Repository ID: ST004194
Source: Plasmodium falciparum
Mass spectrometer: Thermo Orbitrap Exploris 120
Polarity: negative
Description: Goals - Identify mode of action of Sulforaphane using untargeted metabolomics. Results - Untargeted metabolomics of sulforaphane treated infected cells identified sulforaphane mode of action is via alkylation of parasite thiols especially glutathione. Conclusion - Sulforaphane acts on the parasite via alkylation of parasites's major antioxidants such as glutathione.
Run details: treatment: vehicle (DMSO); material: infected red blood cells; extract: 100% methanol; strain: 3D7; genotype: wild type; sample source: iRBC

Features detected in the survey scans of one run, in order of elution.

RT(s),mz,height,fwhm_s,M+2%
747,767.735,3.0e5,11,-
747,822.054,1.8e5,11,-
747,926.681,1.7e5,14,-
747,609.012,1.3e5,11,-
747,722.078,1.2e5,10,-
747,1004.649,7.7e4,5,-
748,641.776,5.2e5,16,-
748,588.794,4.3e5,12,-
748,482.829,3.0e5,13,-
748,853.705,2.4e5,14,-
748,959.669,1.8e5,13,-
748,751.411,1.8e5,18,-
748,914.689,1.8e5,19,-
748,792.721,1.4e5,10,-
748,982.661,7.9e4,6,-
748,898.685,7.2e4,7,-
748,319.044,7.0e4,17,-
748,662.274,6.8e4,12,-
748,801.224,6.8e4,16,-
749,661.772,4.2e5,16,-
749,773.402,2.3e5,14,-
749,736.749,1.4e5,11,-
749,575.804,8.3e4,15,-
749,681.103,7.9e4,4,-
749,703.093,7.9e4,14,-
749,969.328,7.8e4,5,-
749,831.722,7.1e4,14,-
749,947.338,6.9e4,8,-
749,199.145,6.7e4,60,-
749,822.389,6.4e4,10,-
750,702.759,2.8e5,15,-
750,716.090,1.6e5,10,-
750,125.900,1.4e5,34,-
750,672.776,7.1e4,13,-
750,642.278,6.7e4,10,-
750,630.994,6.5e4,12,-
751,820.717,2.4e5,18,-
751,808.723,2.4e5,14,-
751,857.376,2.0e5,10,-
751,786.733,1.6e5,15,-
751,950.009,1.6e5,11,-
751,879.366,1.6e5,16,-
751,985.330,1.5e5,16,-
751,844.378,1.1e5,6,-
751,1012.651,1.0e5,16,-
751,725.758,8.7e4,16,-
751,998.996,7.9e4,8,-
752,194.906,5.3e5,4,-
752,738.081,2.3e5,11,-
752,906.687,2.0e5,16,-
752,892.697,1.8e5,14,-
752,667.438,1.4e5,10,-
752,773.736,8.7e4,9,-
752,751.747,7.0e4,11,-
753,873.700,1.8e5,12,-
753,928.019,1.7e5,12,-
753,680.769,1.6e5,18,-
753,998.662,1.4e5,19,-
753,93.020,9.6e4,36,-
753,878.710,7.1e4,5,-
753,893.032,6.9e4,10,-
754,823.410,1.5e5,14,-
754,217.119,7.4e4,8,-
754,928.687,7.3e4,16,-
754,787.068,7.2e4,12,-
755,115.004,2.5e5,16,-
755,844.045,2.0e5,20,-
755,362.051,1.8e5,11,-
755,71.013,1.0e5,14,-
755,1020.653,9.7e4,24,-
755,900.065,8.1e4,10,-
756,768.082,8.8e4,9,-
756,1033.983,7.1e4,15,-
756,945.179,7.0e4,11,-
756,473.311,6.7e4,23,-
757,963.341,1.2e5,26,-
757,872.071,9.9e4,23,-
757,759.760,7.8e4,7,-
757,929.374,7.7e4,15,-
758,71.014,1.3e5,15,-
758,951.688,1.3e5,10,-
758,867.219,8.1e4,8,-
758,425.081,7.3e4,5,-
759,697.105,9.4e4,9,-
760,774.749,1.6e5,10,-
760,345.214,7.2e4,8,-
761,259.022,4.1e5,13,-
761,1010.162,1.9e5,4,-
761,998.161,6.7e4,6,-
762,372.141,2.0e5,14,-
762,909.709,1.0e5,46,-
762,487.306,6.3e4,5,-
763,107.934,1.2e5,26,-
763,228.942,1.0e5,37,-
763,836.749,8.9e4,8,-
763,96.977,6.7e4,5,-
764,878.710,1.6e5,49,-
764,826.730,1.6e5,39,-
764,207.953,1.4e5,30,-
764,923.363,1.4e5,16,-
764,420.864,1.1e5,26,-
764,811.762,9.2e4,8,-
765,305.570,1.4e5,16,-
765,972.022,9.6e4,8,-
765,994.005,9.5e4,47,-
765,1036.988,8.1e4,14,-
766,772.746,2.0e5,35,-
766,643.797,1.7e5,34,-
766,858.731,1.2e5,13,-
766,125.900,7.7e4,10,-
766,203.987,7.6e4,28,-
766,85.029,6.6e4,6,-
766,611.145,3.4e5,12,-
766,754.751,2.1e5,18,-
766,648.118,1.7e5,23,-
766,633.127,1.5e5,14,-
766,874.047,1.5e5,41,-
766,909.368,1.4e5,20,-
766,865.725,9.7e4,36,-
766,326.043,7.3e4,7,-
767,194.906,6.6e5,5,-
767,852.720,1.7e5,56,-
767,931.358,1.4e5,6,-
767,580.813,1.3e5,35,-
767,939.707,1.2e5,31,-
767,188.934,9.0e4,43,-
767,246.898,8.7e4,37,-
767,677.091,8.4e4,13,-
768,754.082,7.2e5,56,-
768,204.971,7.0e5,38,-
768,305.069,5.2e5,14,-
768,825.728,4.5e5,49,-
768,719.263,3.9e5,56,-
768,817.397,2.1e5,7,-
768,124.972,1.2e5,32,-
768,816.083,1.2e5,22,-
768,655.791,1.1e5,16,-
768,676.113,1.0e5,28,-
768,917.700,9.3e4,43,-
768,932.694,9.2e4,64,-
768,779.759,7.7e4,20,-
768,180.926,7.7e4,20,-
768,986.678,6.6e4,14,-
769,348.387,6.6e5,33,-
769,895.368,4.7e5,57,-
769,441.864,4.1e5,35,-
769,760.752,3.4e5,51,-
769,696.773,3.1e5,21,-
769,719.095,2.2e5,14,-
769,327.051,2.2e5,9,-
769,296.908,2.0e5,36,-
769,269.928,2.0e5,36,-
769,833.744,1.6e5,18,-
769,362.891,1.5e5,34,-
769,1004.169,1.4e5,24,-
769,795.415,1.4e5,31,-
769,711.433,1.3e5,11,-
769,655.109,1.3e5,13,-
769,916.034,9.2e4,10,-
769,286.890,8.4e4,34,-
770,484.850,5.5e5,35,-
770,707.770,3.5e5,34,-
770,601.806,3.0e5,18,-
770,228.938,2.6e5,26,-
770,560.316,2.6e5,50,-
770,228.924,2.5e5,15,-
770,256.927,2.3e5,31,-
770,931.024,1.8e5,5,-
770,91.637,1.8e5,52,-
770,316.060,1.7e5,13,-
770,400.850,1.6e5,33,-
770,951.187,1.5e5,55,-
770,449.861,1.4e5,24,-
770,334.883,1.3e5,5,-
770,880.714,1.3e5,27,-
770,724.773,1.2e5,6,-
770,958.685,1.1e5,6,-
770,294.892,9.9e4,16,-
770,992.689,9.1e4,26,-
770,350.040,8.3e4,15,-
770,782.411,8.0e4,11,-
770,70.311,7.9e4,54,-
770,727.779,6.9e4,14,-
771,825.227,2.8e5,29,-
771,508.837,2.3e5,26,-
771,895.702,2.0e5,37,-
771,296.919,1.7e5,35,-
771,993.670,1.6e5,39,-
771,334.907,1.4e5,18,-
771,400.884,1.4e5,10,-
771,759.760,1.4e5,41,-
771,383.889,9.5e4,30,-
771,93.020,9.0e4,13,-
771,1015.674,8.7e4,34,-
771,697.439,8.5e4,7,-
771,143.071,7.8e4,10,-
771,473.311,7.1e4,9,-
771,948.726,6.9e4,13,-
771,673.794,6.7e4,10,-
772,401.369,6.9e5,35,-
